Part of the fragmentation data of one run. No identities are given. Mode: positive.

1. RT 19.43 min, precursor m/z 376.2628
105.0665 -> I=1; 113.0588 -> I=1; 125.0612 -> I=1; 265.2089 -> I=2; 266.2171 -> I=1; 274.1042 -> I=1; 276.1445 -> I=3; 277.1449 -> I=14; 278.1486 -> I=2; 288.1309 -> I=4; 290.1573 -> I=2; 302.1465 -> I=2; 303.1565 -> I=1; 304.1669 -> I=9; 305.1729 -> I=1; 316.1617 -> I=2; 318.1798 -> I=8; 319.2013 -> I=2; 320.1955 -> I=1; 330.1866 -> I=3; 340.2427 -> I=2; 344.1902 -> I=1; 346.2152 -> I=19; 347.2154 -> I=4; 348.2126 -> I=2; 358.1954 -> I=1; 360.2316 -> I=2; 361.2146 -> I=1; 374.2195 -> I=2; 374.3180 -> I=1; 376.2605 -> I=100

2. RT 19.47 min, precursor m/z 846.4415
107.0879 -> I=5; 119.0837 -> I=42; 120.0883 -> I=12; 135.0793 -> I=8; 281.1348 -> I=5; 415.2114 -> I=91; 416.2134 -> I=100; 417.2141 -> I=17; 432.2360 -> I=20; 433.2370 -> I=17; 434.3145 -> I=6; 437.1870 -> I=17

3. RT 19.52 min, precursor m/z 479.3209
93.0678 -> I=40; 94.0668 -> I=20; 105.1108 -> I=26; 115.0299 -> I=27; 127.0387 -> I=20; 135.1112 -> I=19; 265.1820 -> I=21; 272.1090 -> I=25; 278.0919 -> I=22; 299.1579 -> I=22; 299.2513 -> I=100; 300.2513 -> I=38; 301.2035 -> I=23; 317.2790 -> I=21; 318.1431 -> I=20; 329.1475 -> I=24; 335.2020 -> I=23; 343.2641 -> I=21; 349.1762 -> I=25; 350.2496 -> I=19; 358.1979 -> I=20; 366.1492 -> I=20; 378.3065 -> I=30; 380.3036 -> I=20; 393.2608 -> I=19; 402.1306 -> I=19; 409.2969 -> I=20; 425.2601 -> I=25; 427.3179 -> I=53; 428.3197 -> I=28; 434.2452 -> I=21; 446.0908 -> I=25; 459.3341 -> I=37; 462.3623 -> I=21; 477.2138 -> I=50; 477.3290 -> I=25

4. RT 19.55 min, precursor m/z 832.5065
105.0689 -> I=78; 119.1018 -> I=6; 121.0536 -> I=15; 133.0970 -> I=6; 314.1249 -> I=12; 321.6749 -> I=8; 322.1655 -> I=7; 324.2134 -> I=9; 325.0976 -> I=7; 339.2847 -> I=37; 340.2937 -> I=15; 351.1879 -> I=6; 354.1773 -> I=9; 360.1358 -> I=7; 380.2307 -> I=11; 392.2502 -> I=7; 395.2678 -> I=7; 398.2293 -> I=12; 401.1817 -> I=10; 403.2405 -> I=7; 418.1507 -> I=11; 419.1669 -> I=11; 420.2607 -> I=7; 437.1822 -> I=13; 451.2421 -> I=7; 465.2477 -> I=37; 466.2624 -> I=11; 475.2809 -> I=10; 476.3141 -> I=7; 535.3016 -> I=7; 577.3408 -> I=7; 664.3062 -> I=7; 815.4901 -> I=14; 816.4902 -> I=32; 817.4867 -> I=7; 832.5124 -> I=100

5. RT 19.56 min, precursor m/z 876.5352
104.0509 -> I=20; 105.0646 -> I=33; 106.0704 -> I=32; 117.1207 -> I=22; 121.0732 -> I=24; 130.0886 -> I=22; 273.1024 -> I=24; 295.0412 -> I=19; 327.2210 -> I=23; 339.2766 -> I=22; 354.1743 -> I=25; 356.1888 -> I=19; 357.1440 -> I=23; 360.1414 -> I=39; 414.2439 -> I=20; 415.1804 -> I=39; 442.1970 -> I=25; 462.9922 -> I=35; 463.2163 -> I=20; 464.2193 -> I=19; 465.2700 -> I=100; 466.2632 -> I=38; 467.3366 -> I=20; 476.1856 -> I=21; 492.2321 -> I=19; 493.2698 -> I=28; 505.1620 -> I=27; 522.1785 -> I=20; 523.2800 -> I=24; 525.2776 -> I=25; 531.2483 -> I=19; 533.2084 -> I=19; 555.2703 -> I=51; 639.1641 -> I=26; 663.3342 -> I=19; 685.7975 -> I=20

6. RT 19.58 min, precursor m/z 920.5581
109.0954 -> I=47; 285.0793 -> I=32; 292.1954 -> I=29; 324.0906 -> I=32; 382.2480 -> I=50; 392.2449 -> I=30; 414.1902 -> I=100; 425.2647 -> I=40; 426.3708 -> I=35; 428.2155 -> I=27; 428.4208 -> I=27; 435.0953 -> I=41; 437.1960 -> I=51; 453.3120 -> I=28; 455.0484 -> I=30; 466.2578 -> I=25; 470.2624 -> I=25; 472.3684 -> I=26; 480.2802 -> I=43; 486.2977 -> I=29; 487.2858 -> I=48; 499.1377 -> I=32; 507.2173 -> I=33; 509.2063 -> I=39; 510.3264 -> I=44; 516.3731 -> I=30; 520.1623 -> I=28; 524.2255 -> I=33; 533.2759 -> I=86; 533.4730 -> I=29; 534.3461 -> I=71; 539.3366 -> I=28; 563.4066 -> I=27; 566.3693 -> I=30; 567.1505 -> I=31; 906.4534 -> I=26

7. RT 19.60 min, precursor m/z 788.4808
91.0559 -> I=2; 103.0584 -> I=3; 105.0654 -> I=29; 106.0722 -> I=2; 119.0435 -> I=2; 121.0617 -> I=33; 122.0653 -> I=3; 269.1606 -> I=8; 278.2793 -> I=2; 297.2618 -> I=2; 299.0923 -> I=2; 309.1855 -> I=4; 324.2262 -> I=2; 325.1709 -> I=2; 340.2575 -> I=2; 345.1139 -> I=2; 346.1992 -> I=2; 353.2304 -> I=6; 357.2721 -> I=2; 415.2155 -> I=4; 417.1636 -> I=2; 433.2573 -> I=6; 442.2684 -> I=3; 445.2708 -> I=5; 461.1967 -> I=2; 477.5069 -> I=2; 479.3315 -> I=2; 484.2503 -> I=2; 560.2627 -> I=2; 577.1378 -> I=2; 665.4829 -> I=2; 710.4323 -> I=2; 771.4482 -> I=25; 772.4456 -> I=17; 773.4617 -> I=7; 788.4799 -> I=100

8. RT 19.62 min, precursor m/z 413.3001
93.0659 -> I=5; 95.0810 -> I=5; 105.0685 -> I=11; 107.0795 -> I=14; 108.0857 -> I=4; 109.0952 -> I=5; 110.1035 -> I=3; 113.0540 -> I=3; 114.1211 -> I=3; 115.0656 -> I=3; 117.0633 -> I=3; 119.0930 -> I=4; 122.1024 -> I=2; 131.0884 -> I=3; 262.1310 -> I=3; 279.2303 -> I=8; 280.2154 -> I=6; 293.0583 -> I=2; 294.2818 -> I=3; 304.1883 -> I=3; 309.2593 -> I=3; 322.1595 -> I=4; 336.2416 -> I=4; 339.2053 -> I=4; 352.1710 -> I=3; 354.2413 -> I=3; 379.2079 -> I=3; 393.2839 -> I=3; 394.1889 -> I=2; 395.1255 -> I=2; 395.2947 -> I=56; 396.2851 -> I=19; 400.2767 -> I=2; 411.2658 -> I=2; 411.3719 -> I=3; 413.3012 -> I=100

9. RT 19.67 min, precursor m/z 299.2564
91.0499 -> I=40; 93.0675 -> I=62; 95.0814 -> I=100; 105.0676 -> I=48; 107.0932 -> I=65; 109.0927 -> I=55; 111.0795 -> I=37; 123.0696 -> I=40; 125.1060 -> I=34; 127.1003 -> I=49; 159.1692 -> I=10; 255.1214 -> I=58; 279.1498 -> I=42; 281.1799 -> I=43; 296.6974 -> I=14; 297.1491 -> I=42; 297.2395 -> I=40

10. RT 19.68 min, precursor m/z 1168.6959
299.2580 -> I=47; 300.2572 -> I=7; 317.2668 -> I=58; 318.2638 -> I=6; 339.2897 -> I=26; 340.2853 -> I=6; 479.3264 -> I=9; 493.2968 -> I=7; 511.2970 -> I=38; 512.3077 -> I=11; 623.3608 -> I=7; 658.3999 -> I=60; 659.4001 -> I=20; 660.4107 -> I=5; 663.3542 -> I=100; 664.3593 -> I=17

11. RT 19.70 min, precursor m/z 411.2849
91.0528 -> I=5; 110.0684 -> I=7; 261.2171 -> I=5; 279.2332 -> I=91; 280.2326 -> I=12; 290.2426 -> I=7; 291.2142 -> I=6; 308.2584 -> I=100; 309.2612 -> I=14; 310.2684 -> I=5; 336.2531 -> I=73; 337.2508 -> I=11; 392.2389 -> I=5; 395.2791 -> I=5; 409.3073 -> I=4

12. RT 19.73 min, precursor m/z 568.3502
95.0758 -> I=9; 99.0154 -> I=8; 103.0514 -> I=16; 105.0668 -> I=100; 110.0569 -> I=9; 119.0865 -> I=10; 121.0704 -> I=10; 245.1098 -> I=8; 255.1447 -> I=9; 263.1591 -> I=8; 267.1532 -> I=8; 278.1578 -> I=11; 279.1924 -> I=18; 288.0853 -> I=9; 288.2399 -> I=14; 290.1591 -> I=14; 292.1927 -> I=9; 313.1631 -> I=13; 314.1907 -> I=12; 323.2495 -> I=10; 329.1255 -> I=9; 338.2465 -> I=11; 380.3254 -> I=12; 398.1501 -> I=14; 417.2516 -> I=9; 422.2401 -> I=13; 447.2617 -> I=28; 463.2615 -> I=8; 476.1768 -> I=12; 507.3169 -> I=11; 533.3051 -> I=13; 534.3793 -> I=18; 548.2927 -> I=9; 551.3177 -> I=75; 552.3548 -> I=19; 566.3327 -> I=20

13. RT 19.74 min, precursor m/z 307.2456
91.0490 -> I=53; 103.0586 -> I=53; 105.0453 -> I=71; 106.0849 -> I=73; 115.0601 -> I=63; 120.1034 -> I=69; 249.2216 -> I=65; 254.2404 -> I=10; 266.1633 -> I=73; 273.1344 -> I=78; 276.2249 -> I=67; 280.1175 -> I=74; 281.7811 -> I=37; 290.2137 -> I=27; 291.2324 -> I=69; 292.1635 -> I=31; 305.1525 -> I=61; 305.3021 -> I=100; 305.7418 -> I=25

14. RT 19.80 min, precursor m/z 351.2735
98.9694 -> I=37; 106.0224 -> I=47; 107.0617 -> I=44; 108.0394 -> I=64; 112.1059 -> I=54; 113.0574 -> I=49; 114.0565 -> I=51; 115.0541 -> I=44; 128.0615 -> I=48; 133.0860 -> I=50; 161.9354 -> I=70; 173.1172 -> I=46; 257.1978 -> I=49; 277.2093 -> I=43; 287.2540 -> I=39; 287.9649 -> I=17; 290.2828 -> I=35; 294.1737 -> I=12; 303.0957 -> I=41; 304.2190 -> I=37; 317.2638 -> I=48; 317.9143 -> I=17; 319.1822 -> I=46; 321.1814 -> I=49; 322.1617 -> I=13; 329.1489 -> I=39; 333.2901 -> I=31; 333.9521 -> I=18; 334.2299 -> I=100; 334.8888 -> I=21; 335.1624 -> I=24; 335.2895 -> I=11; 336.3058 -> I=46; 348.9238 -> I=11; 349.0341 -> I=17; 349.2311 -> I=47

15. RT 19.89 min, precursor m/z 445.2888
186.1464 -> I=10; 314.1937 -> I=100; 315.2001 -> I=17; 331.2246 -> I=4; 347.3149 -> I=4; 399.2789 -> I=55

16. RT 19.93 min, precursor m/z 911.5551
354.1883 -> I=17; 355.1904 -> I=17; 356.1932 -> I=5; 467.2707 -> I=73; 468.2745 -> I=100; 469.2751 -> I=55; 470.2787 -> I=9

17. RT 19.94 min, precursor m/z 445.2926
132.1015 -> I=6; 186.1512 -> I=30; 214.1491 -> I=5; 314.1957 -> I=100; 315.1986 -> I=17; 331.2225 -> I=5; 399.2829 -> I=36; 400.2848 -> I=8

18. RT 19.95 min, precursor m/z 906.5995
314.1954 -> I=7; 315.1968 -> I=6; 354.1855 -> I=11; 399.2799 -> I=4; 400.2867 -> I=5; 445.2890 -> I=84; 446.2922 -> I=100; 447.2936 -> I=57; 448.2968 -> I=9; 467.2700 -> I=57

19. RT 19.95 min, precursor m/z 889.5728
314.1931 -> I=7; 315.1956 -> I=4; 399.2812 -> I=6; 400.2874 -> I=7; 401.2919 -> I=4; 427.2787 -> I=9; 428.2805 -> I=8; 429.2827 -> I=4; 445.2895 -> I=85; 446.2925 -> I=100; 447.2966 -> I=47; 448.2982 -> I=7

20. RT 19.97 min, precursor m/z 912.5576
354.1849 -> I=21; 355.1911 -> I=14; 356.2028 -> I=11; 445.2932 -> I=5; 467.2686 -> I=58; 468.2722 -> I=100; 469.2766 -> I=96; 470.2814 -> I=54; 471.2749 -> I=7

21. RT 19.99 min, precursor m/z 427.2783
105.0701 -> I=12; 167.0616 -> I=9; 185.0747 -> I=12; 273.0904 -> I=9; 275.2018 -> I=12; 280.1168 -> I=17; 280.2168 -> I=15; 280.9162 -> I=8; 281.2389 -> I=6; 282.1606 -> I=20; 295.1313 -> I=7; 302.2962 -> I=12; 308.1264 -> I=14; 309.1510 -> I=12; 314.1936 -> I=100; 315.1998 -> I=16; 324.2433 -> I=19; 338.2246 -> I=14; 349.7379 -> I=7; 352.2980 -> I=6; 356.2033 -> I=7; 379.0635 -> I=5; 380.2935 -> I=14; 383.4365 -> I=5; 384.2365 -> I=29; 385.2378 -> I=11; 385.6810 -> I=7; 393.0418 -> I=7; 393.1336 -> I=6; 398.2293 -> I=17; 399.2742 -> I=19; 400.2868 -> I=12; 407.2649 -> I=9; 409.0515 -> I=8; 409.2111 -> I=18; 425.2328 -> I=11

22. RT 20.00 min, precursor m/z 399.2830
95.0732 -> I=90; 98.0940 -> I=100; 109.0966 -> I=64; 254.1744 -> I=15; 255.8663 -> I=10; 277.2067 -> I=81; 280.0664 -> I=27; 280.2777 -> I=73; 285.3062 -> I=58; 293.2015 -> I=44; 309.1984 -> I=15; 314.1473 -> I=63; 314.2648 -> I=66; 317.2158 -> I=49; 320.2454 -> I=49; 332.2880 -> I=76; 348.1755 -> I=17; 368.1313 -> I=39; 369.3914 -> I=81; 380.3658 -> I=59; 382.0901 -> I=39; 383.1114 -> I=49; 383.2188 -> I=85; 383.3009 -> I=78; 385.1026 -> I=90; 385.3244 -> I=15; 397.3210 -> I=54

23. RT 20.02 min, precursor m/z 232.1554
91.0459 -> I=83; 95.0852 -> I=100; 100.0756 -> I=37; 101.0008 -> I=39; 107.0919 -> I=46; 111.0824 -> I=39

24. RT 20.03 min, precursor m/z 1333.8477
314.1956 -> I=7; 399.2832 -> I=20; 400.2858 -> I=4; 427.2789 -> I=8; 445.2896 -> I=100; 446.2917 -> I=28; 447.2934 -> I=5; 889.5714 -> I=12; 890.5735 -> I=6

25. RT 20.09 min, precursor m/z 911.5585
354.1890 -> I=18; 355.1911 -> I=13; 356.1880 -> I=6; 467.2698 -> I=67; 468.2737 -> I=100; 469.2747 -> I=54; 470.2769 -> I=11

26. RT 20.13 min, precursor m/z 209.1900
91.0510 -> I=24; 95.0771 -> I=52; 98.0523 -> I=24; 103.0455 -> I=32; 105.0621 -> I=61; 106.0633 -> I=34; 109.1225 -> I=27; 110.0983 -> I=11; 114.0875 -> I=55; 115.0542 -> I=100; 116.0446 -> I=50; 117.0577 -> I=32; 121.0948 -> I=31; 138.1538 -> I=19; 140.0461 -> I=44; 166.1207 -> I=28; 193.0692 -> I=54

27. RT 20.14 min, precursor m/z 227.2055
91.0502 -> I=7; 93.0672 -> I=7; 95.0823 -> I=67; 105.0749 -> I=15; 107.0831 -> I=27; 108.0915 -> I=6; 109.0996 -> I=100; 110.1007 -> I=19; 111.1123 -> I=7; 121.0981 -> I=20; 123.1117 -> I=9; 149.1354 -> I=4; 151.1430 -> I=7

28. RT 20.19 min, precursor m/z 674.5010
107.0751 -> I=4; 117.0883 -> I=37; 121.0245 -> I=3; 265.1071 -> I=3; 271.2051 -> I=4; 291.2177 -> I=25; 293.2334 -> I=3; 309.2618 -> I=4; 310.2438 -> I=3; 316.1127 -> I=3; 331.2257 -> I=4; 338.1472 -> I=3; 349.2566 -> I=14; 352.2323 -> I=3; 358.2391 -> I=3; 389.3034 -> I=3; 407.3108 -> I=6; 424.2307 -> I=4; 425.1820 -> I=5; 427.2749 -> I=3; 428.1820 -> I=3; 456.1759 -> I=4; 465.1491 -> I=4; 465.3450 -> I=4; 470.2779 -> I=3; 483.3347 -> I=11; 516.8145 -> I=3; 587.2731 -> I=3; 599.4127 -> I=4; 615.3380 -> I=3; 655.3322 -> I=5; 656.3340 -> I=3; 657.4763 -> I=43; 657.7124 -> I=3; 658.4813 -> I=14; 674.4976 -> I=100

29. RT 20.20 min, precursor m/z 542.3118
107.0860 -> I=5; 121.1063 -> I=7; 133.0957 -> I=6; 339.2707 -> I=7; 340.2564 -> I=4; 459.3410 -> I=11; 460.3326 -> I=10; 464.2797 -> I=100; 465.2886 -> I=22; 466.2784 -> I=12; 524.4055 -> I=8; 540.4283 -> I=5

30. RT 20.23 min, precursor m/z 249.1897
87.0331 -> I=32; 93.0579 -> I=20; 95.0466 -> I=23; 98.9812 -> I=29; 103.0738 -> I=26; 109.0537 -> I=26; 109.1012 -> I=24; 112.0249 -> I=32; 113.0119 -> I=21; 113.9650 -> I=22; 114.9464 -> I=8; 115.0730 -> I=100; 115.9546 -> I=27; 117.0549 -> I=24; 119.0696 -> I=20; 120.0898 -> I=27; 121.0961 -> I=28; 123.9596 -> I=7; 127.1158 -> I=13; 128.0622 -> I=29; 133.1118 -> I=20; 135.9397 -> I=5; 147.1154 -> I=22; 151.1586 -> I=27

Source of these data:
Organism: Bacteria (unidentified marine isolate)
Instrument: micrOTOF-Q II
Insecticidal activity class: C
Material: bacterial culture extract
Method: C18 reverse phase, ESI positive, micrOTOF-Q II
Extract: ethyl acetate
Medium: A1 liquid medium
Data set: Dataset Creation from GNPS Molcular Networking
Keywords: Marine, Bacteria
